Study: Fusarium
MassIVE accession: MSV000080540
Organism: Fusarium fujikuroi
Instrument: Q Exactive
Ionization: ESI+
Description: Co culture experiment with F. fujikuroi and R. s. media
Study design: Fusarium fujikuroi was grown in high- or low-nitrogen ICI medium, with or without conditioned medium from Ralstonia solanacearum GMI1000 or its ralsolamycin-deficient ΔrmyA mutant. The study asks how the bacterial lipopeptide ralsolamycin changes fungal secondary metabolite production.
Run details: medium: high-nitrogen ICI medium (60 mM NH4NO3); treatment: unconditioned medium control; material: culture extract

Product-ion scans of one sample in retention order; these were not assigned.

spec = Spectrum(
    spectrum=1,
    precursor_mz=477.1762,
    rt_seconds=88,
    peakList=[(136.0623, 100), (268.1041, 59), (210.0797, 12), (269.1072, 7), (137.0666, 5)]
)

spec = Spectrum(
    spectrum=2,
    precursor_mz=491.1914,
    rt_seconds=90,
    peakList=[(136.0622, 100), (282.1199, 38), (283.0722, 23), (232.0616, 19), (210.0798, 9), (137.0670, 5), (283.1193, 4), (231.0483, 4), (219.0742, 3)]
)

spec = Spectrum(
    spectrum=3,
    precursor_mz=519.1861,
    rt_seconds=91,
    peakList=[(136.0623, 100), (310.1150, 43), (210.0799, 14), (305.0848, 6), (311.1180, 6), (137.0667, 6), (311.0353, 3)]
)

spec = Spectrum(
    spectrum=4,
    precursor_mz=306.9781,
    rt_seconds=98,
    peakList=[(202.9855, 100), (176.9698, 73), (305.0840, 17), (158.9769, 14), (203.9864, 13), (206.9629, 10), (142.9821, 10), (201.9894, 9), (204.9823, 8), (149.0123, 8), (61.0117, 7), (175.9738, 7), (116.9666, 6), (249.0282, 6), (209.0158, 6), (117.0551, 5), (86.0608, 5), (234.9938, 5), (174.9745, 5), (177.9701, 5), (105.0376, 4), (246.9753, 4), (178.9657, 4), (236.9720, 4), (150.9514, 3), (200.9901, 3), (88.0401, 3), (184.0071, 3)]
)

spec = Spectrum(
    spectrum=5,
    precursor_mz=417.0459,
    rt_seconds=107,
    peakList=[(157.0111, 100), (239.0165, 70), (185.9647, 23), (223.9801, 19), (257.0269, 14), (317.0309, 14), (167.9539, 13), (165.9383, 13), (117.0550, 11), (150.9512, 11), (183.9488, 9), (267.9700, 7), (273.0585, 6), (145.0500, 5), (240.0193, 5), (139.0006, 5), (168.9624, 5), (168.0632, 5), (205.9692, 4), (299.0189, 4), (180.9623, 4), (79.0221, 4), (250.9677, 4), (151.9590, 4), (149.9433, 4), (134.9209, 4), (185.0436, 3), (193.0109, 3)]
)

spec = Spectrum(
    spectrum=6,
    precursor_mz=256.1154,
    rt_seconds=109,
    peakList=[(196.9569, 100), (178.9463, 82), (256.1156, 82), (134.9566, 31), (150.9512, 24), (152.9669, 24), (168.9619, 8), (197.9584, 5), (105.0376, 5), (195.9601, 4), (194.9619, 4), (179.9483, 4), (117.0551, 4), (176.9507, 3)]
)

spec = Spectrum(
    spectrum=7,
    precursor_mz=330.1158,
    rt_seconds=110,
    peakList=[(150.9513, 100), (152.9517, 58), (168.9618, 48), (171.9601, 25), (153.9492, 23), (312.1056, 22), (208.9782, 18), (330.1165, 17), (170.9622, 16), (145.0499, 9), (197.0427, 8), (242.0996, 8), (209.9760, 7), (224.0895, 7), (313.0571, 6), (206.9778, 6), (230.9804, 5), (257.0641, 5), (61.0117, 5), (176.9699, 5), (157.0109, 5), (250.9671, 4), (151.9522, 4), (175.0604, 4), (117.0552, 4), (215.0540, 4), (232.9771, 4), (243.0836, 3)]
)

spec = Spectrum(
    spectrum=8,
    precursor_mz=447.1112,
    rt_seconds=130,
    peakList=[(447.1062, 100), (185.9648, 67), (134.0276, 53), (331.0641, 36), (267.9699, 33), (117.0551, 29), (223.9803, 24), (296.0593, 24), (167.9539, 22), (88.0224, 21), (165.9381, 18), (121.0289, 16), (313.0885, 16), (79.0222, 15), (183.9490, 14), (285.9808, 12), (445.1712, 12), (359.1325, 10), (273.0569, 8), (224.9839, 8), (431.1129, 7), (211.9612, 7), (215.0518, 7), (429.0970, 6), (180.9609, 6), (207.9651, 6), (245.0627, 6), (145.0491, 6)]
)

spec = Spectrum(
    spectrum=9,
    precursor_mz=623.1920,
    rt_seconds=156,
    peakList=[(297.0819, 100), (323.0607, 91), (253.0915, 42), (279.0703, 34), (369.0654, 32), (211.0085, 23), (324.0621, 20), (298.0845, 18), (375.1862, 17), (325.0768, 16), (343.0866, 14), (309.0447, 12), (345.1160, 11), (296.0848, 9), (281.0905, 9), (289.0597, 9), (322.0646, 8), (254.0917, 8), (370.0700, 7), (299.0787, 7), (307.0672, 7), (280.0724, 6), (227.1397, 6), (257.0126, 6), (218.9951, 5), (321.0648, 5), (117.0549, 5), (200.9849, 5)]
)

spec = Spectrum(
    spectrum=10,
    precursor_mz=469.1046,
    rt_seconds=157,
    peakList=[(233.0333, 100), (251.0441, 55), (215.0231, 36), (275.0443, 35), (231.0541, 30), (287.0804, 28), (117.0551, 22), (329.0911, 22), (213.0437, 18), (349.0807, 17), (311.0243, 15), (285.1015, 14), (191.0231, 14), (196.9931, 13), (293.0560, 13), (331.0691, 13), (189.0433, 11), (289.0583, 11), (98.9759, 10), (311.0810, 10), (215.0033, 10), (205.0390, 9), (373.0803, 9), (209.0329, 9), (234.0360, 9), (305.0909, 8), (267.0911, 8), (173.0120, 8)]
)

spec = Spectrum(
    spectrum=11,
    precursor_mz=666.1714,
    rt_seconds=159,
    peakList=[(262.0860, 100), (272.0706, 43), (298.0502, 29), (429.1117, 29), (316.0611, 22), (228.0436, 19), (334.0719, 19), (333.0522, 18), (345.1142, 17), (317.0590, 15), (261.1233, 12), (359.0943, 11), (263.0882, 11), (205.0159, 11), (283.0641, 10), (431.0940, 9), (194.0243, 6), (258.0557, 6), (244.0760, 5), (217.9876, 5), (247.0495, 5), (260.0904, 5), (375.0632, 4), (288.0660, 4), (289.0573, 4), (256.9850, 4), (172.0190, 4), (345.0630, 4)]
)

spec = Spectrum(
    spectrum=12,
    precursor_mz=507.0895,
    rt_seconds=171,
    peakList=[(254.0482, 100), (226.0534, 89), (132.0119, 79), (160.0065, 67), (255.0503, 20), (178.0170, 17), (133.0290, 13), (227.0560, 10), (208.0432, 7), (117.0551, 6), (115.0758, 5), (228.0495, 5)]
)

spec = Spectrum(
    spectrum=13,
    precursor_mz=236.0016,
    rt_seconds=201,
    peakList=[(236.0012, 100), (178.0324, 22), (195.0591, 15), (220.0426, 2), (143.0705, 1), (179.0362, 1), (73.0658, 1)]
)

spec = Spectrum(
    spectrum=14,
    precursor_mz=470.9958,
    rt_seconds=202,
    peakList=[(236.0013, 100), (117.0551, 12), (237.0047, 11), (159.0654, 7), (211.1445, 4), (143.0710, 4), (237.9973, 4), (101.0604, 4), (73.0660, 3), (115.0759, 3), (145.0497, 3)]
)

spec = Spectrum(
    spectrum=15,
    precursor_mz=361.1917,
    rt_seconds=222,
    peakList=[(302.1543, 100), (181.0863, 30), (303.1575, 24), (86.0618, 15), (361.1899, 13), (139.0757, 9), (117.0551, 8), (115.0758, 7), (145.0497, 6), (107.0498, 5), (182.0894, 4), (73.0667, 4), (144.0814, 4), (143.0705, 4), (159.0816, 3), (101.0615, 3), (359.1306, 3), (245.0643, 3)]
)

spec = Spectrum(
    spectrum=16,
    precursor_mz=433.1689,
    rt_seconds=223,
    peakList=[(227.0528, 100), (433.1682, 70), (157.0475, 16), (115.0758, 12), (228.0560, 9), (117.0552, 8), (431.1506, 6), (335.1081, 4), (100.1128, 4), (73.0659, 3), (70.0663, 3)]
)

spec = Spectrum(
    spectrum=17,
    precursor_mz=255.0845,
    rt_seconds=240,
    peakList=[(255.0833, 100), (140.9988, 97), (73.0659, 96), (95.0500, 95), (125.0600, 72), (143.0707, 66), (163.0758, 65), (123.0810, 61), (166.0499, 61), (117.0551, 60), (113.9642, 57), (145.0862, 57), (125.0238, 53), (126.0554, 49), (103.0398, 49), (98.0608, 46), (153.0552, 45), (86.0974, 42), (113.0599, 39), (95.0865, 39), (115.0755, 39), (135.0815, 39), (158.9768, 38), (69.0709, 38), (115.9645, 38), (159.0079, 37), (81.0709, 36), (139.0760, 36)]
)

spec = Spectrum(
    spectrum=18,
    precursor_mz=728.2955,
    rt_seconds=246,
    peakList=[(446.1345, 100), (84.0816, 51), (418.1394, 45), (557.2025, 32), (447.1374, 23), (419.1443, 7), (299.0677, 5), (255.0773, 5), (271.0714, 5), (281.0554, 5), (101.0601, 4), (558.2080, 4), (605.7216, 4), (562.7720, 4), (631.8442, 3), (179.9119, 3), (529.2068, 3), (568.5903, 3), (79.8896, 3)]
)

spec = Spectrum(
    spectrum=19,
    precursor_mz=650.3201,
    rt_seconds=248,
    peakList=[(84.0816, 100), (255.1703, 40), (283.1655, 28), (351.1339, 26), (175.0869, 18), (346.1766, 11), (144.1022, 8), (374.1707, 7), (352.1371, 6), (256.1739, 6), (85.0848, 6), (368.1610, 5), (146.0603, 4), (284.1688, 4), (485.2412, 3), (199.1084, 3)]
)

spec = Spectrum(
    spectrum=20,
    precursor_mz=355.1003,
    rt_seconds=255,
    peakList=[(355.1001, 100), (239.0527, 63), (227.0528, 30), (117.0550, 14), (151.0368, 9), (240.0560, 6), (241.1046, 5), (157.0473, 5), (285.0581, 4), (115.0758, 4), (111.0058, 3), (228.0559, 3), (143.0708, 3), (223.0583, 3), (70.0662, 3), (211.0580, 2), (73.0659, 2), (118.0584, 2), (241.0704, 2), (101.0603, 2), (243.0500, 2)]
)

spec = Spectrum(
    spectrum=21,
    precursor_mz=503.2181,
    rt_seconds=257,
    peakList=[(263.0891, 100), (264.0925, 13), (503.2238, 11), (123.0809, 8), (324.1833, 7), (325.1897, 6), (200.0947, 5), (323.1750, 5), (95.0863, 5), (115.0758, 3), (117.0551, 3)]
)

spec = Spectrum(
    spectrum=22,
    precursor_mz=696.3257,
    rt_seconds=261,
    peakList=[(84.0816, 100), (255.1703, 25), (283.1652, 13), (217.0612, 10), (120.0450, 10), (144.1019, 9), (459.2604, 8), (282.1589, 8), (226.1082, 7), (326.2071, 6), (243.0768, 6), (339.1813, 6), (85.0851, 6), (120.0812, 5), (166.0862, 5), (256.1754, 4), (215.1399, 4), (420.1766, 4), (378.1451, 3), (504.2567, 3)]
)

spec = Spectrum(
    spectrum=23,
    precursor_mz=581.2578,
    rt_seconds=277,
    peakList=[(293.1362, 100), (311.1101, 14), (294.1399, 13), (245.0923, 9), (120.0810, 5), (302.1133, 4), (166.0866, 4), (84.0815, 3)]
)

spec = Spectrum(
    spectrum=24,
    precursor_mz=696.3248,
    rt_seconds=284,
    peakList=[(140.0710, 100), (84.0816, 70), (112.0762, 55), (259.1442, 50), (231.1494, 22), (260.1467, 10), (255.1700, 9), (141.0746, 9), (283.1665, 7), (357.1893, 7), (267.0976, 6), (144.1023, 5), (85.0849, 4), (120.0812, 4), (113.0797, 4)]
)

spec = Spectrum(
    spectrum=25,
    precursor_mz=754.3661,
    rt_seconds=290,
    peakList=[(84.0817, 100), (367.1875, 23), (366.1451, 17), (140.0707, 13), (329.2075, 11), (348.1345, 11), (183.0558, 8), (259.1443, 7), (255.1699, 4), (112.0761, 4), (85.0850, 4), (368.1912, 4), (174.0552, 3), (349.1421, 3), (218.1394, 3)]
)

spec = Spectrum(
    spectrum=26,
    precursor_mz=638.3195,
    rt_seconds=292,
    peakList=[(84.0816, 100), (255.1701, 31), (174.0552, 22), (300.1914, 10), (163.0866, 10), (283.1654, 9), (144.1020, 6), (85.0852, 6), (362.1717, 6), (256.1729, 5), (136.0756, 4), (175.0585, 4), (321.1235, 4)]
)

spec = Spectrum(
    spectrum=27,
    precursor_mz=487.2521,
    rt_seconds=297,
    peakList=[(255.1204, 100), (155.0681, 22), (256.1238, 12), (115.0758, 6), (101.0607, 3), (117.0552, 3), (73.0659, 3)]
)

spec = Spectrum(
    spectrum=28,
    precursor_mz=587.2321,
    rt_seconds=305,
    peakList=[(299.1105, 100), (311.1104, 32), (300.1140, 13), (313.1616, 5), (312.1142, 5), (239.0532, 3)]
)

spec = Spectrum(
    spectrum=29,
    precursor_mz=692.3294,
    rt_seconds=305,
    peakList=[(84.0816, 100), (255.1703, 43), (217.0974, 35), (283.1655, 27), (393.1445, 16), (388.1865, 16), (416.1814, 16), (351.1339, 14), (144.1024, 13), (410.1714, 13), (527.2501, 8), (256.1739, 7), (85.0849, 5), (364.1669, 4), (581.2629, 4), (199.1082, 4), (389.1895, 4), (218.0998, 4), (394.1462, 4), (417.1852, 4), (284.1682, 3), (190.0876, 3), (140.0712, 3), (352.1366, 3)]
)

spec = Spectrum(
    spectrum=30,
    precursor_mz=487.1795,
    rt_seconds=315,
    peakList=[(255.0841, 100), (141.0162, 45), (115.0758, 31), (256.0873, 13), (117.0550, 4), (84.0815, 3)]
)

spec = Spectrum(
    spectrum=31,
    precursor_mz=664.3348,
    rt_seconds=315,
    peakList=[(84.0817, 100), (255.1704, 41), (365.1498, 37), (283.1653, 29), (189.1027, 28), (360.1920, 11), (366.1521, 9), (144.1022, 7), (388.1867, 7), (160.0759, 6), (174.0917, 6), (256.1744, 6), (382.1770, 6), (85.0850, 5), (284.1685, 5), (115.0760, 4), (140.0709, 4)]
)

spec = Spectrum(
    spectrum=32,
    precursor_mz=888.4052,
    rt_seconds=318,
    peakList=[(84.0817, 100), (234.0918, 20), (236.1064, 18), (354.1342, 13), (329.2068, 12), (275.0936, 11), (255.1715, 7), (140.0711, 5), (218.1391, 5), (350.1499, 4), (85.0851, 3)]
)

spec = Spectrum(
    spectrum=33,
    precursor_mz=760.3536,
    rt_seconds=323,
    peakList=[(537.2690, 100), (555.2823, 35), (538.2696, 34), (481.2429, 32), (645.2507, 30), (84.0818, 26), (600.2775, 25), (599.2679, 20), (730.3360, 20), (499.2159, 20), (556.2797, 16), (351.1886, 15), (502.1930, 13), (115.0757, 7), (482.2467, 6), (352.1934, 6), (729.3290, 6), (486.2069, 6), (428.1581, 6), (728.3280, 5), (601.2674, 5), (583.2763, 5), (527.2430, 5), (516.2021, 5), (425.1790, 5), (277.1524, 5), (731.3513, 4), (409.2191, 4)]
)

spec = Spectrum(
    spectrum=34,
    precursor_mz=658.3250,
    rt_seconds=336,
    peakList=[(330.1606, 100), (358.1552, 29), (331.1638, 23), (183.0919, 15), (359.1578, 8), (84.0817, 7), (469.2222, 4)]
)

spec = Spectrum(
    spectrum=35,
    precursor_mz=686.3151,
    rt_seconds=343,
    peakList=[(463.2318, 100), (481.2428, 38), (464.2353, 28), (482.2470, 13), (277.1523, 12), (428.1587, 9), (526.2393, 9), (425.1804, 9), (509.2366, 8), (656.3026, 6), (571.2172, 6), (525.2308, 5), (84.0817, 5), (222.0741, 5), (313.1311, 4), (278.1578, 4), (470.2049, 4), (510.2434, 4), (465.2379, 3), (412.1728, 3)]
)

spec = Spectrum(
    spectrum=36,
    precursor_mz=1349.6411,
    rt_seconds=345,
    peakList=[(463.2315, 100), (464.2346, 23), (481.2424, 20), (526.2391, 19), (656.3042, 15), (686.3132, 13), (571.2172, 9), (655.2978, 8), (277.1518, 7), (654.2928, 7), (509.2364, 6), (525.2344, 6), (687.3181, 6), (611.3058, 6), (482.2454, 6), (657.3040, 6), (278.1599, 6), (428.1588, 5), (425.1797, 4), (510.2443, 4), (527.2379, 4), (412.1701, 3)]
)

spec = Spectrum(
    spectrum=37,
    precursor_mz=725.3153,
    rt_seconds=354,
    peakList=[(259.1443, 100), (140.0710, 71), (84.0817, 36), (112.0761, 22), (260.1476, 17), (231.1494, 13), (357.1894, 13), (504.2584, 7), (243.1210, 6), (255.1704, 5), (282.1578, 5), (215.1315, 4), (120.0812, 4)]
)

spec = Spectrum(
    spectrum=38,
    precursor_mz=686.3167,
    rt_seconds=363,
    peakList=[(526.2402, 100), (527.2435, 30), (439.2104, 16), (328.1421, 11), (470.2271, 10), (656.3065, 9), (374.1472, 8), (510.2482, 8), (183.0919, 7), (84.0817, 7), (295.1401, 7), (321.1426, 6), (251.1498, 4), (528.2452, 4), (440.2148, 4), (552.2971, 4), (525.2310, 3)]
)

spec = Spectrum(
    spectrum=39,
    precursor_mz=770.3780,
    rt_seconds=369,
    peakList=[(84.0816, 100), (236.1073, 37), (255.1705, 15), (275.0945, 13), (140.0709, 9), (350.1495, 9), (238.0972, 8), (266.0937, 7), (282.1577, 6), (283.1647, 6), (112.0760, 6), (237.1086, 5), (459.2577, 4), (85.0848, 4), (259.1435, 4)]
)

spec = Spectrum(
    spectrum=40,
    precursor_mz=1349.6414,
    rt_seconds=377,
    peakList=[(424.2203, 100), (526.2397, 84), (510.2481, 67), (425.1800, 51), (656.3036, 42), (412.1710, 37), (470.2281, 27), (497.2398, 25), (467.2264, 21), (527.2449, 20), (253.1312, 20), (611.3085, 18), (511.2523, 18), (259.1443, 18), (552.2940, 14), (657.3111, 14), (140.0710, 13), (425.2265, 12), (686.3142, 11), (426.1827, 11), (112.0765, 9), (352.1620, 8), (498.2435, 4), (254.1376, 4), (471.2289, 4), (281.1271, 4), (454.2155, 3), (553.2971, 3)]
)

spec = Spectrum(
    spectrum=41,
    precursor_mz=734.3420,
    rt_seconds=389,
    peakList=[(330.1604, 100), (84.0817, 89), (301.1761, 41), (183.0921, 39), (331.1638, 26), (228.1133, 24), (212.0948, 16), (358.1548, 13), (243.1256, 8), (185.1078, 7), (302.1798, 7), (195.0683, 7), (259.1444, 7), (160.0759, 7), (359.1614, 7), (184.0967, 6), (332.1729, 5), (140.0710, 5), (130.0657, 4), (213.0991, 3), (229.1169, 3), (327.2281, 3), (85.0850, 3)]
)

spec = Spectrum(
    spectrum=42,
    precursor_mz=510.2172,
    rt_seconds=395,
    peakList=[(390.1861, 100), (391.1893, 26), (433.2047, 14), (403.1943, 10), (177.0915, 6), (392.1862, 6), (150.0679, 5), (105.0377, 5), (115.0758, 5), (269.1176, 5), (434.2080, 4)]
)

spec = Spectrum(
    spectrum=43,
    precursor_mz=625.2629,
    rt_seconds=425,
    peakList=[(280.1447, 100), (308.1393, 25), (281.1481, 18), (337.2517, 7), (86.0608, 6), (318.1300, 6), (309.1447, 5), (468.3091, 4), (117.0551, 4), (261.1850, 4), (171.0766, 4), (412.2835, 4), (115.0758, 4), (84.0815, 3), (486.3217, 3)]
)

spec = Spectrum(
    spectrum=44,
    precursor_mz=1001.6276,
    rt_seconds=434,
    peakList=[(412.2846, 100), (337.2526, 46), (413.2878, 27), (518.3477, 21), (319.2421, 17), (430.2951, 12), (500.3370, 10), (338.2560, 10), (519.3505, 7), (227.1432, 6), (158.0813, 6), (209.1329, 5), (76.0403, 5), (320.2452, 4), (428.2793, 4), (213.1640, 3), (335.2364, 3), (431.2991, 3), (227.1790, 3), (501.3392, 3)]
)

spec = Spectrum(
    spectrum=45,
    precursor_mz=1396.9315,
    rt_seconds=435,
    peakList=[(412.2845, 100), (430.2950, 31), (337.2525, 29), (413.2877, 23), (319.2421, 7), (431.2983, 7), (338.2557, 6), (448.3055, 4)]
)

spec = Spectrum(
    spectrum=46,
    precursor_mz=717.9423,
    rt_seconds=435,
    peakList=[(504.2632, 100), (412.2846, 40), (505.2664, 31), (337.2527, 16), (413.2880, 11), (430.2951, 8), (506.2685, 7), (319.2423, 6), (338.2560, 5)]
)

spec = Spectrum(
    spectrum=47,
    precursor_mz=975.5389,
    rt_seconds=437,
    peakList=[(474.2598, 100), (412.2849, 51), (474.2081, 50), (492.2224, 39), (475.2628, 30), (847.5190, 25), (337.2533, 23), (848.5229, 21), (456.2493, 20), (510.2807, 20), (413.2881, 18), (475.2111, 16), (493.2257, 16), (528.2448, 14), (430.2938, 14), (510.2117, 12), (319.2421, 12), (473.2126, 9), (921.5120, 9), (940.5212, 8), (922.5154, 8), (939.5195, 8), (504.2656, 7), (457.2510, 7), (903.4839, 6), (958.5286, 6), (511.2836, 6), (957.5228, 6)]
)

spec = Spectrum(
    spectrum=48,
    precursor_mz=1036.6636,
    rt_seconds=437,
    peakList=[(412.2847, 100), (430.2953, 36), (413.2882, 28), (337.2531, 25), (431.2993, 9), (319.2423, 7), (338.2563, 6), (448.3056, 6)]
)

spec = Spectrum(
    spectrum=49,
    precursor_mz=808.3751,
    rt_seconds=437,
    peakList=[(84.0816, 100), (301.1761, 42), (358.1551, 33), (330.1600, 32), (140.0710, 29), (183.0921, 27), (160.0759, 25), (488.2988, 25), (259.1442, 24), (112.0761, 16), (658.3243, 15), (469.2243, 15), (303.1344, 9), (489.3012, 9), (359.1582, 8), (412.2858, 8), (329.1129, 8), (274.1069, 7), (659.3248, 7), (275.1137, 7), (331.1634, 7), (342.2101, 7), (203.1803, 6), (231.1501, 6), (302.1787, 5), (85.0848, 5), (130.0656, 5), (304.1428, 4)]
)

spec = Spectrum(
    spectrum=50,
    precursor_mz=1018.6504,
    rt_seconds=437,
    peakList=[(412.2848, 100), (337.2529, 31), (413.2879, 23), (430.2957, 21), (518.3491, 18), (319.2421, 7), (519.3537, 7), (338.2558, 6), (431.3007, 5), (500.3395, 5), (448.3079, 3)]
)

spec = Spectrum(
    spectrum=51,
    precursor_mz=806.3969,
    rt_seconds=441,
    peakList=[(84.0816, 100), (330.1604, 84), (183.0921, 37), (140.0710, 28), (228.1133, 26), (259.1443, 26), (358.1551, 25), (373.2335, 23), (331.1633, 16), (301.1759, 15), (112.0761, 13), (160.0759, 12), (212.0941, 10), (488.2967, 7), (243.1260, 7), (185.1079, 7), (355.2214, 6), (658.3249, 6), (469.2232, 6), (231.1487, 5), (359.1610, 5), (374.2374, 5), (412.2841, 4), (195.0684, 4), (130.0655, 4), (184.0965, 4), (85.0849, 3), (229.1169, 3)]
)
